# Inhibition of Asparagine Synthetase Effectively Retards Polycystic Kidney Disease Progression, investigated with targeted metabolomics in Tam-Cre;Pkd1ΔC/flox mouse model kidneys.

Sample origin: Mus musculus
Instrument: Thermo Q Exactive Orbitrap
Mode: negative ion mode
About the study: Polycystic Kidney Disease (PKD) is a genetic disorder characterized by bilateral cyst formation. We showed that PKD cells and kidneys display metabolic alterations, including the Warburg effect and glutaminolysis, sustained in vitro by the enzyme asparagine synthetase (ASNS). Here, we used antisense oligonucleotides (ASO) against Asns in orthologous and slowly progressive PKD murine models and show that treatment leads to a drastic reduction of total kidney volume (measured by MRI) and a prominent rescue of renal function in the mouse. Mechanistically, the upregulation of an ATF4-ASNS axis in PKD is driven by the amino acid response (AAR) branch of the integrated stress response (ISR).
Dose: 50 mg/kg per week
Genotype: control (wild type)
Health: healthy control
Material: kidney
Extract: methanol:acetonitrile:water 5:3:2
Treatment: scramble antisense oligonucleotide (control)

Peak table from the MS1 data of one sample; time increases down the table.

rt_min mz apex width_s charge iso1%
2.00 436.253 1.8e5 2 - -
2.00 699.245 1.6e5 1 - -
2.00 653.301 1.3e5 1 - -
2.00 617.357 1.2e5 1 - -
2.00 814.561 1.1e5 11 - -
2.00 923.505 1.0e5 1 - -
2.00 570.322 7.4e4 1 - -
2.00 483.296 5.3e5 2 1 29
2.00 199.134 4.3e5 2 1 14
2.00 258.153 4.0e5 4 - -
2.00 66.591 3.5e5 1 - -
2.00 330.211 3.0e5 1 - -
2.00 362.172 2.6e5 1 - -
2.00 415.234 2.2e5 2 - -
2.00 615.375 2.1e5 1 - -
2.00 388.216 1.8e5 1 - -
2.00 612.261 1.6e5 1 - -
2.00 439.125 1.6e5 1 - -
2.00 403.196 1.6e5 2 - -
2.00 411.242 1.5e5 1 - -
2.00 596.393 1.3e5 6 1 36
2.00 473.751 1.0e5 1 - -
2.00 290.197 9.8e4 1 - -
2.00 535.304 9.2e4 1 - -
2.00 375.277 8.5e4 2 - -
2.00 357.192 8.0e4 11 - -
2.00 84.800 7.5e4 1 - -
2.00 610.409 7.3e4 5 - -
2.00 500.278 7.0e4 5 - -
2.00 284.268 6.3e4 3 - -
2.01 307.195 5.5e5 1 - -
2.01 527.323 4.2e5 1 1 35
2.01 571.349 2.8e5 1 - -
2.01 604.362 2.5e5 1 1 20
2.01 367.231 1.4e5 1 - -
2.01 435.252 1.3e5 1 - -
2.01 659.401 1.2e5 1 - -
2.01 590.347 1.1e5 2 - -
2.01 221.114 6.5e4 2 - -
2.01 486.257 2.9e5 1 2 48
2.01 352.202 2.6e5 4 - -
2.01 753.383 2.0e5 1 - -
2.01 426.232 1.3e5 1 - -
2.01 400.253 8.3e4 1 - -
2.01 449.249 7.7e4 1 - -
2.02 403.213 7.7e5 2 1 25
2.02 389.197 7.1e5 2 1 30
2.02 257.176 4.0e5 2 - -
2.02 106.041 2.8e5 2 - -
2.02 474.257 2.8e5 2 2 54
2.02 481.295 2.1e5 1 - -
2.02 729.384 1.1e5 1 - -
2.02 832.599 1.1e5 10 - -
2.02 455.268 9.9e4 2 - -
2.02 331.192 7.7e4 3 - -
2.02 552.367 6.9e4 2 - -
2.02 165.056 4.9e5 1 - -
2.02 366.222 3.9e5 3 - -
2.02 417.155 3.5e5 2 1 34
2.02 747.566 2.0e5 9 - -
2.02 403.140 1.8e5 1 - -
2.02 232.098 1.4e5 1 - -
2.02 285.171 1.2e5 3 - -
2.02 856.603 1.1e5 9 - -
2.02 414.232 8.5e4 1 - -
2.02 417.211 6.7e5 1 1 22
2.02 356.226 4.3e5 2 - -
2.02 353.215 3.6e5 2 1 24
2.02 846.613 1.7e5 8 - -
2.02 444.143 1.0e5 6 - -
2.02 333.207 8.7e4 3 - -
2.02 853.580 8.5e4 10 - -
2.02 313.202 7.2e4 2 - -
2.02 287.223 6.8e4 7 - -
2.03 270.207 6.0e5 2 1 15
2.03 475.265 4.3e5 1 2 38
2.03 892.607 2.3e5 16 - -
2.03 692.324 2.0e5 1 - -
2.03 864.576 1.6e5 10 1 61
2.03 678.362 1.6e5 1 - -
2.03 697.357 1.4e5 1 - -
2.03 806.582 1.0e5 8 - -
2.03 305.082 8.9e4 1 - -
2.03 236.105 8.7e4 1 - -
2.03 225.150 7.6e4 6 - -
2.03 390.268 4.6e5 1 1 25
2.03 351.221 2.9e5 1 - -
2.03 152.035 2.3e5 3 - -
2.03 485.249 1.6e5 1 - -
2.03 511.304 1.6e5 1 - -
2.03 291.160 1.3e5 2 - -
2.03 371.084 7.1e4 14 - -
2.03 349.202 7.0e4 4 - -
2.03 267.160 6.6e4 4 - -
2.04 830.592 6.6e5 15 - -
2.04 469.284 6.3e5 1 1 28
2.04 803.564 3.6e5 16 - -
2.04 513.310 3.5e5 1 - -
2.04 432.279 3.3e5 1 1 29
2.04 622.336 2.6e5 2 - -
2.04 482.254 1.9e5 3 - -
2.04 792.576 1.1e5 15 - -
2.04 431.228 1.0e5 2 - -
2.04 778.560 8.8e4 10 - -
2.04 447.172 8.3e4 4 - -
2.04 335.187 6.6e4 2 - -
2.04 391.213 6.2e5 1 1 25
2.04 489.278 4.9e5 2 1 25
2.04 155.108 4.1e5 2 - -
2.04 854.592 3.9e5 14 - -
2.04 835.533 3.5e5 11 - -
2.04 761.581 3.3e5 11 1 50
2.04 869.611 3.1e5 13 - -
2.04 557.336 1.8e5 1 - -
2.04 893.611 1.3e5 19 - -
2.04 760.513 1.1e5 10 - -
2.04 923.506 1.0e5 1 - -
2.04 595.319 8.1e4 1 - -
2.04 322.185 6.8e4 2 - -
2.05 804.576 6.7e5 14 1 48
2.05 463.265 4.0e5 2 2 63
2.05 416.248 1.8e5 1 - -
2.05 277.145 1.5e5 1 - -
2.05 269.176 1.4e5 3 - -
2.05 506.168 1.2e5 1 - -
2.05 297.047 1.1e5 2 - -
2.05 469.238 1.1e5 1 - -
2.05 382.242 7.0e5 2 1 23
2.05 333.247 3.9e5 2 - -
2.05 831.595 3.4e5 13 - -
2.05 439.273 1.9e5 1 - -
2.05 255.079 1.9e5 1 - -
2.05 571.312 1.3e5 2 - -
2.05 482.756 1.1e5 5 - -
2.05 295.155 1.0e5 1 - -
2.05 832.512 8.7e4 5 - -
2.05 445.238 8.5e4 1 - -
2.05 345.228 7.9e4 2 - -
2.05 320.162 7.7e4 2 - -
2.05 427.234 7.6e4 3 - -
2.05 621.334 7.3e4 1 - -
2.06 802.560 7.3e5 14 - -
2.06 842.592 4.1e5 17 1 50
2.06 446.170 3.9e5 6 - -
2.06 786.529 3.8e5 11 1 50
2.06 365.236 2.0e5 1 - -
2.06 878.592 1.6e5 15 1 66
2.06 870.618 1.5e5 14 - -
2.06 334.177 9.0e4 2 - -
2.06 329.197 6.8e4 4 - -
2.06 113.061 6.3e4 10 - -
2.06 782.498 7.0e5 11 1 42
2.06 834.529 6.8e5 11 - -
2.06 868.607 5.7e5 21 - -
2.06 845.611 5.0e5 15 - -
2.06 387.286 4.9e5 1 1 26
2.06 229.181 3.9e5 2 1 13
2.06 812.535 3.8e5 12 - -
2.06 566.346 3.5e5 2 1 39
2.06 788.545 2.3e5 11 - -
2.06 866.592 2.0e5 18 - -
2.06 389.292 2.0e5 4 - -
2.06 852.576 1.7e5 8 - -
2.06 476.272 1.5e5 2 - -
2.06 438.299 1.0e5 2 - -
2.06 301.166 9.8e4 2 - -
2.06 389.236 8.9e4 16 - -
2.06 358.123 6.9e4 5 - -
2.06 535.403 6.6e4 3 - -
2.06 419.229 6.3e4 4 - -
2.06 215.165 3.8e5 2 - -
2.06 215.051 3.0e5 2 - -
2.06 239.165 2.5e5 2 - -
2.06 379.234 2.0e5 1 - -
2.06 437.267 1.3e5 2 - -
2.06 229.145 1.1e5 4 - -
2.06 837.547 8.1e4 10 - -
2.07 855.595 1.9e5 15 - -
2.07 409.262 1.6e5 2 - -
2.07 349.242 1.6e5 1 - -
2.07 315.160 1.4e5 1 - -
2.07 375.278 1.2e5 4 - -
2.07 718.393 7.4e4 2 - -
2.07 109.041 6.5e4 2 - -
2.07 462.257 4.1e5 2 2 58
2.07 434.294 2.6e5 1 - -
2.07 364.249 1.2e5 1 - -
2.07 784.506 9.6e4 10 - -
2.08 299.186 2.9e5 2 1 30
2.08 375.309 1.3e5 5 - -
2.08 166.051 1.2e5 3 - -
2.08 867.595 1.2e5 7 - -
2.08 412.173 1.1e5 2 - -
2.08 87.045 8.5e4 8 - -
2.08 185.155 6.6e4 5 - -
2.08 293.176 7.3e5 2 1 14
2.08 136.892 6.9e5 9 - -
2.08 480.309 5.7e5 3 1 24
2.08 530.302 4.3e5 3 1 35
2.08 473.403 4.1e5 2 1 29
2.08 271.192 3.8e5 2 1 14
2.08 449.312 1.7e5 2 - -
2.08 638.440 1.6e5 1 - -
2.08 237.150 1.6e5 2 - -
2.08 362.172 1.2e5 1 - -
2.08 193.087 1.2e5 3 - -
2.08 281.176 1.0e5 2 - -
2.08 136.863 9.3e4 12 - -
2.08 433.262 7.5e4 2 - -
2.08 138.588 7.2e4 2 - -
2.08 118.016 6.6e4 3 - -
2.09 612.261 6.8e5 3 1 39
2.09 585.328 2.9e5 1 - -
2.09 557.320 1.9e5 2 - -
2.09 286.202 1.4e5 2 - -
2.09 636.350 1.3e5 3 - -
2.09 789.548 1.3e5 10 1 45
2.09 226.181 1.1e5 1 - -
2.09 408.258 1.1e5 1 - -
2.09 391.249 9.3e4 2 - -
2.09 251.165 8.1e4 5 - -
2.09 556.326 7.4e4 1 - -
2.09 341.270 1.7e5 1 - -
2.09 305.176 1.4e5 4 - -
2.09 227.202 1.2e5 6 - -
2.09 537.331 7.5e4 2 - -
2.09 636.388 6.3e4 4 - -
2.10 224.028 4.0e5 1 - -
2.10 357.228 2.2e5 3 - -
2.10 421.263 1.7e5 12 - -
2.10 97.328 1.1e5 6 - -
2.10 93.824 7.8e4 5 - -
2.10 487.256 6.9e4 2 - -
2.10 167.108 6.9e4 2 - -
2.10 197.118 6.7e4 2 - -
2.10 473.240 6.6e4 2 - -
2.10 477.304 5.1e5 1 1 23
2.10 283.191 3.1e5 2 1 21
2.10 346.177 2.5e5 1 - -
2.10 463.289 2.4e5 2 - -
2.10 211.127 1.6e5 7 - -
2.10 375.277 1.4e5 2 - -
2.10 149.134 9.4e4 1 - -
2.10 598.372 8.6e4 3 - -
2.10 187.098 6.5e4 6 - -
2.11 193.123 6.1e5 2 1 16
2.11 259.137 4.9e5 1 - -
2.11 245.121 2.1e5 1 - -
2.11 335.223 1.7e5 2 - -
2.11 836.542 1.5e5 9 - -
2.11 871.625 7.1e4 7 - -
2.11 295.155 1.0e5 2 - -
2.11 177.092 1.0e5 1 - -
2.11 436.283 9.2e4 5 - -
2.11 118.933 6.9e4 5 - -
2.11 373.135 6.6e4 7 - -
2.11 395.244 3.7e5 2 - -
2.11 813.539 1.1e5 4 - -
2.11 119.035 8.5e4 26 - -
2.11 371.226 8.3e4 12 - -
2.11 634.372 7.7e4 3 - -
2.12 473.218 2.9e5 1 - -
2.12 808.514 2.8e5 9 1 47
2.12 311.117 2.6e5 9 - -
2.12 251.060 2.3e5 2 - -
2.12 459.202 1.8e5 1 - -
2.12 491.320 1.3e5 1 - -
2.12 758.498 1.1e5 9 - -
2.12 333.207 9.7e4 4 - -
2.12 367.168 9.6e4 4 - -
2.12 839.563 8.3e4 11 - -
2.12 373.045 7.7e4 3 - -
2.12 391.270 7.1e4 4 - -
2.12 255.160 7.0e4 2 - -
2.12 66.010 6.6e4 6 - -
2.12 236.096 6.6e4 2 - -
2.12 199.170 6.4e4 7 - -
2.12 429.180 7.2e5 15 - -
2.12 357.123 5.3e5 12 - -
2.12 371.138 5.1e5 10 - -
2.12 195.139 2.8e5 1 - -
2.12 558.334 2.6e5 4 1 27
2.12 315.197 2.1e5 1 - -
2.12 375.277 1.7e5 2 - -
2.12 508.341 1.3e5 3 - -
2.12 287.186 1.1e5 1 - -
2.12 315.181 1.1e5 4 - -
2.12 638.368 8.5e4 2 - -
2.13 384.258 6.9e5 1 1 27
2.13 180.067 2.2e5 1 - -
2.13 807.501 1.3e5 5 - -
2.13 585.352 1.1e5 3 - -
2.13 390.276 1.1e5 9 - -
2.13 365.233 1.0e5 4 - -
2.13 489.213 9.1e4 2 - -
2.13 433.263 7.4e4 2 - -
2.13 585.386 7.2e4 2 - -
2.13 479.320 7.1e5 1 - -
2.13 223.134 3.3e5 1 - -
2.13 640.292 3.1e5 4 1 38
2.13 341.233 1.7e5 2 - -
2.13 399.239 1.6e5 3 - -
2.13 389.331 1.3e5 5 - -
2.13 343.107 1.2e5 1 - -
2.13 243.160 1.2e5 4 - -
2.13 475.197 7.6e4 2 - -
2.13 199.134 6.6e4 6 - -
2.14 375.309 2.1e5 4 - -
2.14 327.181 1.9e5 3 - -
2.14 820.598 1.7e5 15 - -
2.14 351.217 1.3e5 2 - -
2.14 93.824 1.0e5 2 - -
2.14 325.079 2.2e5 1 - -
2.14 222.077 1.8e5 1 - -
2.14 299.223 1.5e5 2 - -
2.14 375.258 1.4e5 8 - -
2.14 297.207 1.1e5 4 - -
2.14 205.123 1.0e5 1 - -
2.14 417.322 6.3e4 6 - -
2.15 420.250 2.6e5 1 - -
2.15 253.123 2.2e5 1 - -
2.15 169.123 2.2e5 4 - -
2.15 374.245 2.0e5 1 - -
2.15 219.103 1.8e5 1 - -
2.15 498.263 1.7e5 3 - -
2.15 421.156 1.7e5 1 - -
2.15 578.346 1.5e5 4 - -
2.15 207.139 1.3e5 2 - -
2.15 313.202 1.2e5 2 - -
2.15 493.336 1.0e5 1 - -
2.15 442.329 1.0e5 1 - -
2.15 792.532 8.1e4 4 - -
2.15 307.205 7.9e4 2 - -
2.15 371.244 5.8e5 2 1 31
2.15 285.207 4.3e5 2 - -
2.15 366.168 2.9e5 11 - -
2.15 357.247 2.7e5 10 - -
2.15 434.266 2.5e5 1 - -
2.15 249.150 2.0e5 1 - -
2.15 273.098 6.4e4 1 - -
2.15 817.579 5.3e5 19 - -
2.15 351.217 1.7e5 4 - -
2.15 357.207 1.3e5 1 - -
2.15 359.262 1.1e5 8 - -
2.15 772.528 8.5e4 4 - -
2.15 355.107 7.8e4 5 - -
2.15 319.177 7.6e4 5 - -
2.16 241.181 5.8e5 2 1 17
2.16 839.487 2.9e5 1 1 65
2.16 299.165 2.0e5 1 - -
2.16 430.182 1.6e5 8 - -
2.16 93.824 1.1e5 2 - -
2.16 180.957 8.3e4 11 - -
2.16 787.512 8.1e4 2 - -
2.16 385.171 7.5e4 8 - -
2.16 392.292 7.1e4 7 - -
2.16 826.561 5.2e5 19 1 52
2.16 83.025 5.1e5 2 - -
2.16 378.294 3.0e5 8 - -
2.16 631.516 2.0e5 1 1 59
2.16 565.396 1.4e5 1 - -
2.16 351.189 1.1e5 7 - -
2.16 447.172 9.9e4 7 - -
2.17 736.519 3.3e5 1 - -
2.17 523.295 1.6e5 1 - -
2.17 585.492 1.4e5 1 - -
2.17 319.231 1.1e5 1 - -
2.17 359.048 9.2e4 1 - -
2.17 406.307 8.5e4 6 - -
2.17 365.182 7.9e4 1 - -
2.17 101.061 7.4e4 3 - -
2.17 815.487 6.0e5 1 1 53
2.17 419.283 1.8e5 11 - -
2.17 435.278 1.7e5 11 - -
2.17 339.236 1.6e5 12 - -
2.17 321.063 1.3e5 1 - -
2.17 539.326 1.1e5 6 - -
2.17 541.305 1.0e5 1 - -
2.17 418.271 8.8e4 8 - -
2.17 427.201 7.6e4 11 - -
2.18 96.279 3.4e5 1 - -
2.18 412.172 2.7e5 7 1 18
2.18 293.176 2.3e5 1 - -
2.18 579.357 2.3e5 9 - -
2.18 97.328 2.0e5 5 - -
2.18 389.288 1.6e5 4 1 37
2.18 253.181 1.5e5 4 - -
2.18 315.197 1.5e5 1 - -
2.18 561.401 1.1e5 2 - -
2.18 289.087 1.1e5 1 - -
2.18 326.188 7.9e4 6 - -
2.18 383.175 6.4e5 9 - -
2.18 194.082 5.2e5 1 - -
2.18 443.196 4.8e5 10 1 21
2.18 566.346 3.7e5 4 - -
2.18 391.289 2.8e5 11 - -
2.18 965.428 2.8e5 1 1 80
2.18 327.218 2.1e5 2 - -
2.18 405.268 1.9e5 11 - -
2.18 503.163 1.4e5 8 - -
